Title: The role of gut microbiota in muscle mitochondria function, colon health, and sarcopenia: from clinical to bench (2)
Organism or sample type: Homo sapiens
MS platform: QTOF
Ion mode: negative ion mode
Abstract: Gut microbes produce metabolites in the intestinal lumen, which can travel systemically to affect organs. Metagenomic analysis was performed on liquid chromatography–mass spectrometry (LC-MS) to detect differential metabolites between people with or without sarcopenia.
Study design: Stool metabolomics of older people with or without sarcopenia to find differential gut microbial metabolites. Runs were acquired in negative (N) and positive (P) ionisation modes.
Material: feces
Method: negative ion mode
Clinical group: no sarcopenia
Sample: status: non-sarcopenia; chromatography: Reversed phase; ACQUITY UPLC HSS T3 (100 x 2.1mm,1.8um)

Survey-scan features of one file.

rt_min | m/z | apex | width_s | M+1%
11.05 | 86.954 | 5.2e2 | 3 | -
11.06 | 555.133 | 5.9e2 | 2 | -
11.06 | 482.300 | 3.8e2 | 14 | -
11.07 | 178.844 | 6.0e2 | 3 | -
11.10 | 236.816 | 6.3e2 | 38 | -
11.12 | 162.914 | 7.9e2 | 25 | -
11.12 | 159.918 | 5.5e2 | 10 | -
11.17 | 770.861 | 4.4e2 | 144 | -
11.17 | 146.966 | 3.1e2 | 8 | -
11.19 | 481.297 | 1.3e3 | 13 | -
11.20 | 983.989 | 3.8e2 | 30 | -
11.22 | 391.260 | 4.2e2 | 3 | -
11.23 | 110.984 | 9.4e2 | 136 | -
11.23 | 153.868 | 5.9e2 | 16 | -
11.24 | 634.888 | 6.1e2 | 112 | -
11.24 | 255.791 | 4.6e2 | 10 | -
11.25 | 146.966 | 3.9e2 | 16 | -
11.26 | 253.793 | 5.9e2 | 8 | -
11.26 | 155.865 | 4.5e2 | 13 | -
11.27 | 305.248 | 4.8e2 | 3 | -
11.32 | 159.920 | 2.9e2 | 3 | -
11.34 | 466.306 | 5.9e2 | 33 | -
11.35 | 529.866 | 6.0e2 | 137 | -
11.37 | 339.199 | 4.5e2 | 15 | -
11.37 | 174.967 | 3.7e2 | 29 | -
11.38 | 628.870 | 2.9e2 | 5 | -
11.42 | 325.183 | 8.1e2 | 21 | -
11.42 | 768.861 | 4.2e2 | 249 | -
11.48 | 628.870 | 2.7e2 | 6 | -
11.49 | 786.838 | 3.3e2 | 36 | -
11.49 | 469.910 | 2.9e2 | 3 | -
11.52 | 1036.991 | 6.6e2 | 196 | -
11.53 | 162.914 | 4.8e2 | 7 | -
11.55 | 343.227 | 5.6e2 | 3 | -
11.56 | 514.891 | 1.1e3 | 205 | -
11.56 | 355.157 | 1.0e3 | 4 | -
11.56 | 84.938 | 5.9e2 | 4 | -
11.56 | 216.853 | 3.9e2 | 5 | -
11.56 | 96.959 | 3.2e2 | 3 | -
11.56 | 115.949 | 2.8e2 | 3 | -
11.56 | 113.926 | 2.7e2 | 7 | -
11.57 | 60.988 | 5.3e2 | 159 | -
11.59 | 146.966 | 3.4e2 | 6 | -
11.61 | 457.327 | 6.1e2 | 5 | -
11.62 | 339.198 | 2.7e2 | 3 | -
11.63 | 204.970 | 7.0e2 | 60 | -
11.65 | 114.990 | 3.9e2 | 25 | -
11.65 | 174.967 | 3.8e2 | 37 | -
11.67 | 628.870 | 3.2e2 | 5 | -
11.68 | 520.908 | 9.3e2 | 167 | -
11.69 | 299.905 | 2.8e2 | 5 | -
11.69 | 469.912 | 2.8e2 | 6 | -
11.70 | 83.931 | 3.6e2 | 4 | -
11.71 | 156.944 | 1.1e3 | 12 | -
11.71 | 325.183 | 3.6e2 | 10 | -
11.71 | 199.850 | 3.5e2 | 3 | -
11.71 | 118.927 | 1.2e3 | 5 | -
11.71 | 340.866 | 7.3e2 | 6 | -
11.71 | 563.100 | 6.6e2 | 3 | -
11.71 | 317.223 | 5.7e2 | 4 | -
11.71 | 84.938 | 5.7e2 | 12 | -
11.71 | 79.958 | 4.6e2 | 32 | -
11.71 | 339.200 | 3.3e2 | 3 | -
11.72 | 96.959 | 4.9e2 | 10 | -
11.72 | 485.279 | 3.5e2 | 3 | -
11.72 | 785.334 | 3.0e2 | 2 | -
11.73 | 115.949 | 3.2e2 | 6 | -
11.74 | 284.931 | 6.6e2 | 78 | -
11.74 | 97.931 | 5.9e2 | 13 | -
11.77 | 234.819 | 3.1e2 | 2 | -
11.79 | 650.865 | 5.5e2 | 117 | -
11.79 | 243.916 | 3.7e2 | 12 | -
11.82 | 379.178 | 6.2e2 | 3 | -
11.83 | 393.276 | 9.3e2 | 4 | -
11.87 | 955.965 | 2.9e2 | 8 | -
11.90 | 268.953 | 8.7e2 | 136 | -
11.90 | 234.819 | 3.8e2 | 7 | -
11.92 | 226.978 | 7.8e2 | 105 | -
11.92 | 499.916 | 5.7e2 | 138 | -
11.92 | 983.991 | 2.9e2 | 4 | -
11.95 | 364.938 | 7.3e2 | 139 | -
11.96 | 612.893 | 5.5e2 | 31 | -
11.97 | 269.248 | 5.2e2 | 5 | -
12.00 | 363.941 | 8.5e2 | 149 | -
12.00 | 114.990 | 3.6e2 | 19 | -
12.02 | 466.306 | 3.6e2 | 14 | -
12.02 | 112.936 | 3.3e2 | 3 | -
12.03 | 500.912 | 5.3e2 | 139 | -
12.05 | 469.911 | 2.7e2 | 10 | -
12.06 | 243.916 | 3.3e2 | 2 | -
12.07 | 201.906 | 1.2e3 | 2 | -
12.07 | 103.977 | 1.1e3 | 3 | -
12.07 | 197.962 | 1.1e3 | 5 | -
12.07 | 119.947 | 7.5e2 | 2 | -
12.07 | 97.931 | 5.8e2 | 4 | -
12.07 | 485.280 | 5.6e2 | 3 | -
12.07 | 79.958 | 5.6e2 | 7 | -
12.07 | 84.939 | 3.4e2 | 2 | -
12.08 | 366.224 | 4.4e2 | 3 | -
12.08 | 307.263 | 4.4e2 | 3 | -
12.09 | 283.260 | 2.8e2 | 3 | -
12.10 | 527.256 | 1.2e3 | 2 | -
12.10 | 361.234 | 5.4e2 | 2 | -
12.10 | 493.292 | 5.1e2 | 3 | -
12.10 | 639.555 | 4.9e2 | 2 | -
12.10 | 351.250 | 4.2e2 | 2 | -
12.10 | 276.991 | 3.6e2 | 2 | -
12.11 | 138.019 | 6.0e2 | 2 | -
12.11 | 337.235 | 4.9e2 | 2 | -
12.11 | 255.232 | 9.1e2 | 5 | -
12.12 | 365.030 | 9.7e2 | 2 | -
12.12 | 181.072 | 3.5e2 | 2 | -
12.14 | 441.017 | 1.2e3 | 3 | -
12.14 | 346.011 | 1.1e3 | 2 | -
12.14 | 269.248 | 7.8e2 | 11 | -
12.14 | 439.236 | 6.7e2 | 3 | -
12.14 | 397.007 | 6.4e2 | 2 | -
12.14 | 538.994 | 5.6e2 | 6 | -
12.14 | 254.997 | 4.0e2 | 7 | -
12.15 | 599.005 | 1.1e3 | 2 | -
12.15 | 361.988 | 8.5e2 | 9 | -
12.15 | 756.992 | 6.9e2 | 2 | -
12.15 | 176.984 | 4.9e2 | 2 | -
12.15 | 676.988 | 4.7e2 | 2 | -
12.15 | 412.986 | 4.5e2 | 7 | -
12.15 | 674.990 | 1.3e3 | 3 | -
12.15 | 174.992 | 8.3e2 | 7 | -
12.15 | 618.974 | 3.8e2 | 3 | -
12.15 | 363.004 | 3.7e2 | 2 | -
12.15 | 776.965 | 3.7e2 | 2 | -
12.16 | 848.956 | 1.0e3 | 2 | -
12.16 | 694.960 | 5.3e2 | 3 | -
12.17 | 772.970 | 1.3e3 | 3 | -
12.17 | 414.929 | 8.3e2 | 3 | -
12.17 | 334.974 | 7.3e2 | 7 | -
12.17 | 790.942 | 7.1e2 | 4 | -
12.17 | 866.930 | 6.9e2 | 2 | -
12.17 | 568.925 | 6.5e2 | 3 | -
12.17 | 428.963 | 5.2e2 | 6 | -
12.17 | 131.973 | 4.8e2 | 8 | -
12.17 | 982.901 | 4.2e2 | 3 | -
12.17 | 476.963 | 4.2e2 | 6 | -
12.17 | 930.958 | 4.1e2 | 2 | -
12.17 | 650.931 | 4.0e2 | 3 | -
12.17 | 728.909 | 3.4e2 | 2 | -
12.17 | 492.963 | 3.2e2 | 5 | -
12.18 | 632.955 | 9.7e2 | 4 | -
12.18 | 377.967 | 8.5e2 | 8 | -
12.18 | 238.969 | 7.9e2 | 6 | -
12.18 | 156.982 | 7.8e2 | 7 | -
12.18 | 710.936 | 6.8e2 | 3 | -
12.18 | 554.945 | 5.7e2 | 4 | -
12.18 | 396.958 | 4.6e2 | 5 | -
12.18 | 792.939 | 4.1e2 | 3 | -
12.18 | 634.951 | 3.9e2 | 4 | -
12.18 | 214.924 | 2.8e2 | 3 | -
12.19 | 474.966 | 9.9e2 | 6 | -
12.19 | 368.922 | 8.5e2 | 6 | -
12.19 | 386.892 | 7.4e2 | 5 | -
12.19 | 370.919 | 6.9e2 | 6 | -
12.19 | 696.981 | 4.6e2 | 5 | -
12.19 | 190.984 | 4.1e2 | 3 | -
12.19 | 570.921 | 4.0e2 | 3 | -
12.19 | 395.939 | 3.0e2 | 6 | -
12.19 | 416.927 | 2.9e2 | 2 | -
12.20 | 212.927 | 9.5e2 | 8 | -
12.20 | 388.888 | 5.3e2 | 6 | -
12.20 | 129.024 | 5.1e2 | 7 | -
12.20 | 415.907 | 4.8e2 | 5 | -
12.20 | 202.987 | 4.7e2 | 5 | -
12.20 | 177.957 | 3.6e2 | 6 | -
12.20 | 652.922 | 3.2e2 | 3 | -
12.20 | 151.917 | 3.2e2 | 4 | -
12.20 | 270.974 | 1.1e3 | 12 | -
12.20 | 175.963 | 7.7e2 | 7 | -
12.20 | 239.945 | 5.8e2 | 7 | -
12.20 | 316.978 | 4.5e2 | 9 | -
12.21 | 176.986 | 6.9e2 | 10 | -
12.21 | 413.912 | 5.7e2 | 6 | -
12.22 | 210.931 | 1.3e3 | 9 | -
12.22 | 221.025 | 4.4e2 | 5 | -
12.23 | 381.958 | 6.2e2 | 7 | -
12.23 | 231.978 | 4.1e2 | 7 | -
12.25 | 352.917 | 9.7e2 | 8 | -
12.25 | 379.962 | 9.0e2 | 9 | -
12.25 | 204.000 | 8.4e2 | 10 | -
12.25 | 352.942 | 4.9e2 | 10 | -
12.25 | 394.280 | 2.8e2 | 3 | -
12.25 | 350.947 | 5.6e2 | 12 | -
12.25 | 370.890 | 4.7e2 | 8 | -
12.25 | 434.919 | 3.1e2 | 3 | -
12.26 | 276.930 | 5.9e2 | 8 | -
12.26 | 103.977 | 5.5e2 | 5 | -
12.26 | 372.885 | 5.0e2 | 9 | -
12.26 | 129.870 | 4.4e2 | 8 | -
12.26 | 143.991 | 2.6e2 | 4 | -
12.27 | 212.902 | 5.8e2 | 9 | -
12.27 | 215.901 | 4.7e2 | 7 | -
12.27 | 213.906 | 4.7e2 | 7 | -
12.27 | 981.015 | 4.2e2 | 15 | -
